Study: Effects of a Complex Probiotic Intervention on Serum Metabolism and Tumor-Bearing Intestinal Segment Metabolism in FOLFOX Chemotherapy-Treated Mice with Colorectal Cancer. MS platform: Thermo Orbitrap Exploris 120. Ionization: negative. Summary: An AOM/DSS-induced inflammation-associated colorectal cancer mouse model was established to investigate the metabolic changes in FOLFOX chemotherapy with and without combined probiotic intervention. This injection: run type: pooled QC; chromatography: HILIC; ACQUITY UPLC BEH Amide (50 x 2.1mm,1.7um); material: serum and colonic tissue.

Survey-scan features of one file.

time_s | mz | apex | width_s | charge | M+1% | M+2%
51 | 367.211 | 5.8e5 | 9 | 1 | 23 | -
51 | 331.190 | 5.0e5 | 3 | - | - | -
51 | 195.086 | 4.2e5 | 5 | - | - | -
51 | 135.066 | 3.1e5 | 5 | - | - | -
51 | 143.071 | 2.2e5 | 4 | - | - | -
51 | 297.044 | 2.0e5 | 3 | - | - | -
51 | 595.491 | 1.7e5 | 5 | - | - | -
51 | 144.967 | 1.6e5 | 9 | - | - | -
51 | 327.179 | 1.4e5 | 3 | - | - | -
51 | 231.076 | 1.2e5 | 12 | - | - | -
51 | 362.076 | 1.2e5 | 14 | - | - | -
51 | 898.614 | 1.0e5 | 6 | - | - | -
51 | 430.206 | 9.6e4 | 7 | - | - | -
52 | 280.066 | 1.8e6 | 11 | 1 | 11 | -
52 | 169.011 | 1.8e6 | 17 | - | - | -
52 | 212.980 | 1.3e6 | 9 | - | - | -
52 | 240.035 | 1.0e6 | 26 | - | - | -
52 | 174.055 | 8.3e5 | 3 | - | - | -
52 | 200.128 | 7.4e5 | 18 | - | - | -
52 | 325.237 | 6.5e5 | 2 | - | - | -
52 | 171.985 | 6.2e5 | 9 | - | - | -
52 | 278.050 | 5.9e5 | 11 | - | - | -
52 | 329.232 | 4.8e5 | 5 | - | - | -
52 | 272.991 | 4.3e5 | 10 | - | - | -
52 | 307.003 | 3.2e5 | 9 | - | - | -
52 | 236.004 | 3.0e5 | 15 | - | - | -
52 | 299.185 | 2.2e5 | 5 | - | - | -
52 | 365.088 | 1.7e5 | 11 | - | - | -
52 | 432.975 | 1.3e5 | 5 | - | - | -
52 | 355.248 | 1.3e5 | 3 | - | - | -
52 | 467.372 | 1.2e5 | 7 | - | - | -
52 | 218.987 | 1.1e5 | 7 | - | - | -
52 | 417.001 | 1.1e5 | 3 | - | - | -
52 | 416.227 | 1.1e5 | 4 | - | - | -
52 | 295.066 | 1.1e5 | 3 | - | - | -
52 | 214.978 | 9.4e4 | 5 | - | - | -
52 | 243.159 | 7.4e4 | 5 | - | - | -
52 | 257.174 | 1.3e6 | 3 | - | - | -
52 | 254.014 | 5.4e5 | 21 | - | - | -
52 | 228.159 | 5.3e5 | 3 | - | - | -
52 | 327.252 | 4.2e5 | 3 | - | - | -
52 | 300.986 | 3.0e5 | 6 | - | - | -
52 | 399.183 | 2.4e5 | 3 | - | - | -
52 | 187.959 | 2.1e5 | 9 | - | - | -
52 | 319.120 | 1.9e5 | 5 | - | - | -
52 | 322.977 | 1.9e5 | 6 | - | - | -
52 | 208.027 | 1.3e5 | 7 | - | - | -
52 | 95.025 | 1.3e5 | 22 | - | - | -
53 | 244.997 | 5.5e5 | 17 | - | - | -
53 | 389.107 | 3.1e5 | 4 | - | - | -
53 | 345.092 | 2.3e5 | 3 | - | - | -
53 | 591.351 | 1.4e5 | 19 | - | - | -
53 | 229.019 | 1.2e5 | 15 | - | - | -
54 | 173.117 | 5.4e5 | 5 | - | - | -
54 | 259.190 | 4.0e5 | 4 | - | - | -
54 | 301.091 | 3.7e5 | 5 | - | - | -
54 | 433.001 | 2.3e5 | 6 | - | - | -
54 | 314.063 | 2.3e5 | 13 | - | - | -
54 | 287.185 | 1.7e5 | 5 | - | - | -
54 | 294.928 | 1.6e5 | 10 | - | - | -
54 | 128.035 | 1.2e5 | 26 | - | - | -
54 | 239.127 | 8.3e4 | 3 | - | - | -
54 | 323.002 | 8.2e5 | 8 | - | - | -
54 | 377.268 | 3.8e5 | 7 | 1 | 28 | -
54 | 257.076 | 3.0e5 | 5 | - | - | -
54 | 361.112 | 3.0e5 | 5 | - | - | -
54 | 411.009 | 1.9e5 | 5 | - | - | -
54 | 683.098 | 1.8e5 | 23 | - | - | -
54 | 344.984 | 1.7e5 | 7 | - | - | -
54 | 296.984 | 1.6e5 | 9 | - | - | -
54 | 138.019 | 1.6e5 | 25 | - | - | -
54 | 407.979 | 1.2e5 | 8 | - | - | -
54 | 256.986 | 1.1e5 | 7 | - | - | -
54 | 523.009 | 9.2e4 | 4 | - | - | -
55 | 391.283 | 1.6e6 | 4 | 1 | 29 | -
55 | 954.589 | 1.5e6 | 6 | 1 | 54 | -
55 | 617.270 | 7.5e5 | 18 | 1 | 37 | 12
55 | 543.022 | 6.4e5 | 6 | 1 | 21 | -
55 | 527.048 | 6.4e5 | 5 | 1 | 18 | -
55 | 569.330 | 5.3e5 | 3 | 1 | 33 | -
55 | 210.043 | 4.7e5 | 13 | - | - | -
55 | 980.603 | 4.1e5 | 6 | 1 | 42 | -
55 | 479.299 | 4.1e5 | 4 | 1 | 46 | -
55 | 978.588 | 3.8e5 | 5 | 1 | 49 | -
55 | 363.072 | 3.2e5 | 19 | - | - | -
55 | 1002.589 | 2.7e5 | 7 | 1 | 67 | -
55 | 411.038 | 1.8e5 | 7 | - | - | -
55 | 366.985 | 1.8e5 | 10 | - | - | -
55 | 611.303 | 1.8e5 | 3 | - | - | -
55 | 383.014 | 1.8e5 | 7 | - | - | -
55 | 87.015 | 1.8e5 | 7 | - | - | -
55 | 246.980 | 1.6e5 | 53 | - | - | -
55 | 507.035 | 1.6e5 | 4 | - | - | -
55 | 501.282 | 1.5e5 | 3 | - | - | -
55 | 87.030 | 1.5e5 | 5 | - | - | -
55 | 398.933 | 1.4e5 | 8 | - | - | -
55 | 541.336 | 1.3e5 | 5 | - | - | -
55 | 517.255 | 1.3e5 | 9 | - | - | -
55 | 534.977 | 1.3e5 | 5 | - | - | -
55 | 535.974 | 1.2e5 | 4 | - | - | -
